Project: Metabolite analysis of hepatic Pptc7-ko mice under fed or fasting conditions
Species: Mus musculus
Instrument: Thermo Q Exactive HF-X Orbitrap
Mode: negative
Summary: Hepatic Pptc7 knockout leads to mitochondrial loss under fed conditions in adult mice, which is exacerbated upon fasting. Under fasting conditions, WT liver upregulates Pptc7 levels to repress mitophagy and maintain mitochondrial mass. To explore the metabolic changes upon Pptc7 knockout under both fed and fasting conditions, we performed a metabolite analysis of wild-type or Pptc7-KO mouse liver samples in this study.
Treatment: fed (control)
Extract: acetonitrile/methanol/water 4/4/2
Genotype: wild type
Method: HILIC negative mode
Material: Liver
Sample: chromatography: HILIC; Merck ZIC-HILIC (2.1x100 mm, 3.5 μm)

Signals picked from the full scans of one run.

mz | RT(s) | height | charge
474.8422 | 686 | 6.3e5 | 1
550.7690 | 686 | 5.6e5 | 1
316.1164 | 686 | 5.1e5 | -
174.9538 | 686 | 3.7e6 | -
210.9311 | 686 | 3.7e6 | -
234.9211 | 686 | 2.6e6 | -
288.1451 | 686 | 2.0e6 | 1
209.9336 | 686 | 9.5e5 | -
233.9777 | 686 | 8.9e5 | -
130.9564 | 686 | 8.7e5 | -
412.8245 | 686 | 7.7e5 | -
506.9915 | 686 | 6.7e5 | 1
220.0644 | 686 | 6.5e5 | -
334.8964 | 686 | 6.3e5 | -
426.1617 | 686 | 6.1e5 | -
352.8572 | 686 | 5.3e5 | 1
156.9433 | 686 | 5.3e5 | -
201.0249 | 687 | 1.8e6 | -
527.9705 | 687 | 1.3e6 | 1
252.4905 | 687 | 1.2e6 | 2
280.1036 | 687 | 6.7e5 | -
293.4857 | 687 | 4.8e5 | -
76.9690 | 687 | 6.4e5 | -
247.0569 | 688 | 8.3e5 | -
156.9976 | 690 | 3.2e6 | -
312.8986 | 690 | 1.4e6 | -
467.0347 | 690 | 9.3e5 | -
231.0271 | 690 | 7.7e5 | -
287.9112 | 690 | 5.1e5 | -
414.9768 | 690 | 2.0e6 | 1
492.9541 | 690 | 6.6e5 | -
300.9783 | 690 | 5.7e5 | -
341.0252 | 690 | 5.3e5 | -
510.9648 | 690 | 5.3e5 | -
260.0256 | 691 | 2.0e6 | 1
96.9750 | 691 | 7.2e5 | -
140.9853 | 691 | 6.5e5 | -
252.4848 | 691 | 1.3e6 | -
312.1089 | 691 | 4.7e5 | -
254.9608 | 692 | 7.1e5 | -
307.1146 | 692 | 8.0e5 | 1
233.9238 | 693 | 3.6e6 | -
174.9608 | 693 | 7.0e5 | -
155.1244 | 693 | 6.4e5 | -
310.9560 | 693 | 5.0e5 | -
157.0050 | 694 | 1.2e6 | -
154.8756 | 694 | 9.5e5 | -
522.9649 | 694 | 9.3e5 | 1
290.0992 | 694 | 7.9e5 | -
132.9137 | 694 | 7.6e5 | -
334.1254 | 694 | 7.0e5 | -
540.9753 | 694 | 6.9e5 | -
199.0007 | 694 | 5.7e5 | -
414.8753 | 694 | 5.3e5 | -
350.8603 | 694 | 5.2e5 | -
371.0359 | 694 | 4.7e5 | -
444.9875 | 694 | 3.3e6 | 1
546.0753 | 694 | 1.3e6 | 2
261.0725 | 694 | 1.2e6 | -
330.9890 | 694 | 8.9e5 | -
256.9190 | 694 | 7.6e5 | -
477.9990 | 694 | 6.8e5 | -
274.1295 | 694 | 6.7e5 | -
210.0279 | 695 | 1.9e6 | -
400.0214 | 695 | 1.6e6 | 1
384.0325 | 695 | 1.6e6 | -
518.0052 | 695 | 1.5e6 | 1
319.0433 | 695 | 1.4e6 | -
205.0348 | 695 | 5.8e5 | -
288.0057 | 695 | 5.6e5 | -
193.0233 | 695 | 5.4e5 | -
444.0692 | 695 | 4.9e5 | -
322.9294 | 695 | 3.9e6 | -
226.9413 | 695 | 3.3e6 | -
232.9520 | 695 | 2.2e6 | -
148.9636 | 695 | 1.7e6 | -
261.0378 | 695 | 1.3e6 | -
236.9873 | 695 | 8.2e5 | -
400.9064 | 695 | 6.8e5 | -
547.0559 | 695 | 5.0e5 | 2
310.9293 | 695 | 4.8e5 | -
184.9849 | 696 | 3.5e6 | -
156.9354 | 696 | 2.6e6 | -
324.9180 | 696 | 6.7e5 | -
384.8852 | 696 | 5.9e5 | -
387.0098 | 696 | 5.4e5 | -
361.6037 | 696 | 5.1e5 | -
420.0213 | 696 | 4.8e5 | -
519.9941 | 697 | 1.3e6 | -
460.0278 | 697 | 1.1e6 | -
579.9614 | 697 | 1.1e6 | -
482.0092 | 697 | 6.2e5 | -
273.0015 | 697 | 1.0e6 | -
174.9035 | 697 | 6.3e5 | -
196.9501 | 697 | 5.1e5 | -
336.8872 | 697 | 4.8e5 | -
482.9606 | 697 | 4.7e5 | -
332.8890 | 698 | 1.4e6 | -
512.7904 | 698 | 1.4e6 | -
394.8446 | 698 | 1.4e6 | -
334.8800 | 698 | 1.3e6 | -
292.9231 | 698 | 1.3e6 | -
336.0157 | 698 | 1.2e6 | -
257.1140 | 698 | 1.1e6 | -
470.8336 | 698 | 1.1e6 | -
373.1014 | 698 | 1.0e6 | -
314.9051 | 698 | 9.7e5 | -
514.7789 | 698 | 8.6e5 | -
198.9171 | 698 | 8.6e5 | -
197.8943 | 698 | 7.8e5 | -
297.1064 | 698 | 7.4e5 | -
256.9097 | 698 | 7.2e5 | -
454.8122 | 698 | 7.1e5 | -
393.8560 | 698 | 5.8e5 | -
530.8014 | 698 | 5.0e5 | -
166.0171 | 698 | 9.8e5 | -
114.9352 | 698 | 4.8e5 | -
590.7681 | 698 | 4.7e5 | -
152.0014 | 699 | 1.0e6 | -
236.9023 | 699 | 3.9e6 | -
392.8564 | 699 | 3.8e6 | -
296.8691 | 699 | 3.0e6 | -
356.9993 | 699 | 1.6e6 | -
452.0490 | 699 | 7.9e5 | -
494.7800 | 699 | 5.8e5 | -
402.9946 | 699 | 4.9e5 | -
319.0909 | 700 | 2.4e6 | -
352.8491 | 700 | 2.0e6 | 1
315.8789 | 700 | 1.9e6 | 1
452.8235 | 700 | 1.3e6 | -
316.8756 | 700 | 1.2e6 | -
416.9659 | 700 | 1.1e6 | -
272.9237 | 700 | 1.1e6 | -
398.1194 | 700 | 1.1e6 | -
255.9125 | 700 | 1.0e6 | -
410.8665 | 700 | 8.2e5 | -
275.8718 | 700 | 8.1e5 | -
476.9325 | 700 | 7.4e5 | -
436.0754 | 700 | 7.1e5 | -
268.9832 | 700 | 6.9e5 | -
356.8978 | 700 | 5.8e5 | -
516.1252 | 700 | 5.6e5 | -
611.1751 | 700 | 5.5e5 | -
302.1010 | 700 | 5.4e5 | -
287.0994 | 700 | 5.3e5 | -
141.1231 | 700 | 4.8e5 | -
253.1814 | 700 | 4.8e5 | -
510.0269 | 701 | 2.4e6 | 1
165.0396 | 701 | 2.3e6 | -
299.1012 | 701 | 9.6e5 | -
236.9175 | 701 | 8.5e5 | -
252.6633 | 701 | 7.0e5 | -
140.9074 | 701 | 6.8e5 | -
328.9496 | 701 | 5.9e5 | -
430.0604 | 701 | 5.7e5 | -
292.0723 | 701 | 5.5e5 | -
474.0310 | 701 | 5.4e5 | -
588.0044 | 701 | 4.8e5 | -
192.0224 | 701 | 2.1e6 | -
147.0290 | 701 | 1.4e6 | -
129.0184 | 701 | 1.1e6 | -
652.1038 | 701 | 6.4e5 | -
195.0503 | 702 | 3.4e6 | 1
248.9834 | 702 | 2.5e6 | -
209.0297 | 702 | 1.9e6 | -
135.0289 | 702 | 1.4e6 | -
326.9608 | 702 | 1.2e6 | -
236.9875 | 702 | 9.5e5 | -
262.9627 | 702 | 7.6e5 | -
188.9619 | 702 | 7.4e5 | -
212.9621 | 702 | 7.2e5 | -
276.8949 | 702 | 5.8e5 | -
416.8643 | 702 | 5.2e5 | -
278.9204 | 702 | 5.2e5 | -
236.9101 | 702 | 3.1e6 | -
111.0077 | 702 | 2.1e6 | -
338.8865 | 702 | 8.2e5 | -
427.8889 | 702 | 8.1e5 | -
295.8795 | 702 | 7.7e5 | -
275.0172 | 702 | 6.2e5 | -
88.9870 | 703 | 4.1e6 | -
101.0234 | 703 | 3.6e6 | -
174.9877 | 703 | 9.3e5 | -
273.8828 | 703 | 6.3e5 | -
203.0667 | 703 | 5.3e5 | -
372.8571 | 703 | 4.2e6 | 1
314.8881 | 703 | 2.1e6 | -
432.8239 | 703 | 9.7e5 | 1
196.9027 | 703 | 9.3e5 | -
564.8336 | 703 | 7.6e5 | -
124.0006 | 703 | 6.7e5 | -
428.8856 | 703 | 6.1e5 | -
266.9398 | 703 | 4.9e5 | -
195.9052 | 704 | 3.5e6 | -
189.0510 | 704 | 3.1e6 | -
272.8832 | 704 | 3.1e6 | -
116.9275 | 704 | 2.5e6 | -
270.9346 | 704 | 2.4e6 | -
486.8560 | 704 | 2.4e6 | 1
504.8669 | 704 | 2.1e6 | 1
468.8454 | 704 | 1.5e6 | 1
450.8348 | 704 | 1.1e6 | -
192.9107 | 704 | 9.8e5 | -
350.9088 | 704 | 7.4e5 | -
582.8438 | 704 | 7.2e5 | -
350.8602 | 704 | 6.4e5 | 1
335.9021 | 704 | 4.7e5 | -
229.0826 | 705 | 1.6e6 | 1
386.0951 | 705 | 9.7e5 | 2
130.9563 | 705 | 7.3e5 | -
101.0234 | 705 | 3.5e6 | -
300.9784 | 705 | 3.1e6 | -
432.9873 | 705 | 1.2e6 | -
91.0291 | 705 | 1.1e6 | -
510.9644 | 705 | 1.0e6 | 1
442.0170 | 705 | 9.7e5 | -
260.5129 | 705 | 8.5e5 | -
588.9422 | 705 | 6.1e5 | -
358.9473 | 705 | 5.2e5 | -
269.5183 | 706 | 3.7e6 | 2
115.0027 | 706 | 3.5e6 | 1
308.5069 | 706 | 2.1e6 | 2
492.9544 | 706 | 2.0e6 | 1
462.0667 | 706 | 2.0e6 | 1
356.9993 | 706 | 1.4e6 | -
231.0312 | 706 | 1.4e6 | -
199.0007 | 706 | 1.2e6 | -
200.0558 | 706 | 1.1e6 | -
341.0252 | 706 | 7.7e5 | -
378.9811 | 706 | 6.2e5 | -
366.0261 | 706 | 5.9e5 | -
570.9316 | 706 | 5.6e5 | -
208.9340 | 707 | 4.2e6 | -
370.8684 | 707 | 3.6e6 | 1
210.9310 | 707 | 1.5e6 | -
311.9014 | 707 | 1.5e6 | -
293.8909 | 707 | 1.1e6 | -
430.8357 | 707 | 8.2e5 | 1
294.8883 | 707 | 7.3e5 | -
554.1229 | 707 | 7.1e5 | 1
665.2151 | 707 | 5.4e5 | -
286.9118 | 707 | 8.2e5 | -
237.9500 | 707 | 7.5e5 | -
293.9450 | 707 | 5.6e5 | -
292.9457 | 708 | 3.5e6 | -
547.1212 | 708 | 2.1e6 | 1
234.9209 | 708 | 2.1e6 | -
236.9527 | 708 | 1.3e6 | 1
391.9082 | 708 | 1.1e6 | 1
258.0381 | 708 | 9.9e5 | -
314.9298 | 708 | 9.3e5 | -
315.9267 | 708 | 6.7e5 | -
661.0649 | 708 | 5.0e5 | -
428.0262 | 708 | 3.1e6 | 1
487.0999 | 708 | 2.9e6 | 1
349.0537 | 708 | 5.7e5 | -
667.0645 | 709 | 4.3e6 | 1
334.0259 | 709 | 2.8e6 | 2
96.9750 | 709 | 8.3e5 | -
585.0771 | 709 | 7.3e5 | -
335.0253 | 709 | 6.6e5 | 1
234.9755 | 709 | 7.4e5 | -
633.1266 | 710 | 3.1e6 | 1
233.9777 | 710 | 9.7e5 | -
705.0206 | 710 | 9.5e5 | 1
742.0683 | 710 | 9.0e5 | 1
272.0886 | 710 | 7.8e5 | -
155.9460 | 710 | 7.7e5 | -
658.0831 | 710 | 5.5e5 | 2
687.0565 | 710 | 3.1e6 | 1
316.0593 | 710 | 2.5e6 | 2
671.0848 | 710 | 9.8e5 | 1
304.0606 | 710 | 8.3e5 | -
709.0402 | 710 | 6.8e5 | 1
659.0818 | 710 | 5.2e5 | 2
725.0127 | 711 | 1.3e6 | 1
343.0242 | 712 | 3.7e6 | 2
325.0447 | 712 | 1.8e6 | 2
335.0374 | 712 | 1.3e6 | 2
344.0220 | 712 | 8.3e5 | 2
411.0288 | 712 | 6.0e5 | -
132.0656 | 712 | 1.3e6 | -
114.9352 | 712 | 4.8e5 | -
85.0033 | 713 | 8.5e5 | -
164.9369 | 713 | 5.3e5 | -
116.0244 | 714 | 1.6e6 | -
309.0873 | 715 | 2.9e6 | 1
347.0431 | 715 | 1.6e6 | 1
384.9991 | 715 | 9.5e5 | -
157.0280 | 715 | 1.4e6 | -
134.0462 | 715 | 1.2e6 | -
292.9236 | 715 | 8.5e5 | -
156.8868 | 715 | 6.5e5 | -
482.9761 | 715 | 4.7e5 | -
390.9006 | 716 | 5.7e5 | -
132.9454 | 717 | 7.4e5 | -
330.8794 | 718 | 1.4e6 | -
156.5077 | 718 | 9.7e5 | -
157.4745 | 718 | 9.4e5 | -
187.0008 | 718 | 8.6e5 | -
526.8329 | 718 | 5.0e5 | -
159.1163 | 718 | 4.8e5 | -
160.9919 | 718 | 4.8e5 | -
308.8907 | 718 | 4.7e5 | -
255.9709 | 718 | 2.0e6 | -
406.8676 | 718 | 1.1e6 | 1
355.9191 | 718 | 9.6e5 | -
252.0387 | 718 | 7.4e5 | -
428.8776 | 718 | 6.8e5 | -
552.8955 | 718 | 5.0e5 | -
428.8563 | 719 | 1.1e6 | -
144.9726 | 719 | 5.1e5 | -
646.8758 | 719 | 3.7e6 | 1
139.9746 | 719 | 2.4e6 | -
466.8886 | 719 | 1.5e6 | -
408.9111 | 719 | 1.5e6 | -
744.8529 | 719 | 1.2e6 | 1
564.8656 | 719 | 9.1e5 | 1
506.8882 | 719 | 9.0e5 | 1
338.9290 | 719 | 8.9e5 | -
454.9177 | 719 | 8.0e5 | -
504.8447 | 719 | 7.2e5 | -
686.8107 | 719 | 7.2e5 | -
602.8214 | 719 | 6.8e5 | -
453.8963 | 719 | 6.3e5 | 1
662.8425 | 719 | 5.4e5 | -
436.9062 | 719 | 5.3e5 | -
728.8786 | 719 | 5.3e5 | -
533.9280 | 719 | 5.2e5 | -
584.8656 | 719 | 4.9e5 | -
588.8340 | 719 | 4.8e5 | -
256.9656 | 720 | 4.3e6 | 1
630.9019 | 720 | 1.2e6 | -
310.9342 | 720 | 1.2e6 | -
435.9511 | 720 | 1.0e6 | -
534.9231 | 720 | 8.8e5 | -
356.9401 | 720 | 6.9e5 | -
157.5754 | 721 | 6.1e5 | -
532.9248 | 722 | 3.6e6 | -
436.9455 | 722 | 2.0e6 | 1
632.9007 | 722 | 5.1e5 | -
157.0275 | 722 | 2.3e6 | -
368.9116 | 722 | 1.2e6 | -
330.9559 | 722 | 5.8e5 | -
155.1245 | 723 | 7.1e5 | -
392.9372 | 723 | 5.7e5 | -
116.0244 | 724 | 1.3e6 | -
156.8863 | 724 | 5.8e5 | -
294.9600 | 725 | 4.9e5 | -
162.9390 | 725 | 2.9e6 | -
614.9278 | 725 | 5.9e5 | -
314.9055 | 725 | 5.8e5 | -
390.8937 | 725 | 5.5e5 | -
516.9508 | 726 | 1.7e6 | 1
376.9632 | 726 | 6.5e5 | -
298.9315 | 726 | 5.7e5 | -
598.9537 | 728 | 6.9e5 | -
500.9770 | 728 | 2.4e6 | 1
278.9863 | 728 | 6.9e5 | -
458.9663 | 728 | 5.0e5 | -
582.9801 | 729 | 1.1e6 | -
127.9956 | 730 | 7.2e5 | -
181.0086 | 730 | 1.8e6 | -
322.9941 | 730 | 1.1e6 | -
649.0094 | 730 | 1.0e6 | -
91.0291 | 730 | 8.7e5 | -
209.0037 | 730 | 8.1e5 | -
225.9941 | 730 | 7.7e5 | -
171.0267 | 730 | 7.3e5 | -
664.9829 | 730 | 5.8e5 | -
364.9605 | 730 | 4.8e5 | -
99.0053 | 731 | 2.0e6 | -
322.0001 | 731 | 1.4e6 | -
427.0181 | 731 | 6.4e5 | -
390.0006 | 731 | 6.2e5 | -
373.0105 | 731 | 4.7e5 | -
551.0323 | 731 | 2.8e6 | 1
567.0061 | 731 | 2.2e6 | 1
345.0153 | 731 | 1.4e6 | -
360.9894 | 731 | 1.0e6 | -
291.0073 | 731 | 5.9e5 | -
299.0058 | 731 | 4.7e5 | -
140.5174 | 731 | 4.7e5 | -
141.0466 | 732 | 3.9e6 | -
178.9719 | 732 | 2.7e6 | -
263.0123 | 732 | 1.3e6 | -
633.0355 | 732 | 1.2e6 | -
116.9714 | 732 | 1.1e6 | -
122.0213 | 732 | 1.0e6 | -
358.9455 | 732 | 1.0e6 | -
276.9424 | 732 | 8.4e5 | -
260.9756 | 732 | 8.2e5 | -
282.9574 | 732 | 7.6e5 | -
374.9194 | 732 | 6.9e5 | -
154.8757 | 732 | 6.6e5 | -
456.9229 | 732 | 6.6e5 | -
222.8038 | 732 | 6.4e5 | -
442.9924 | 732 | 6.1e5 | -
522.9519 | 732 | 5.6e5 | -
307.9975 | 732 | 5.4e5 | -
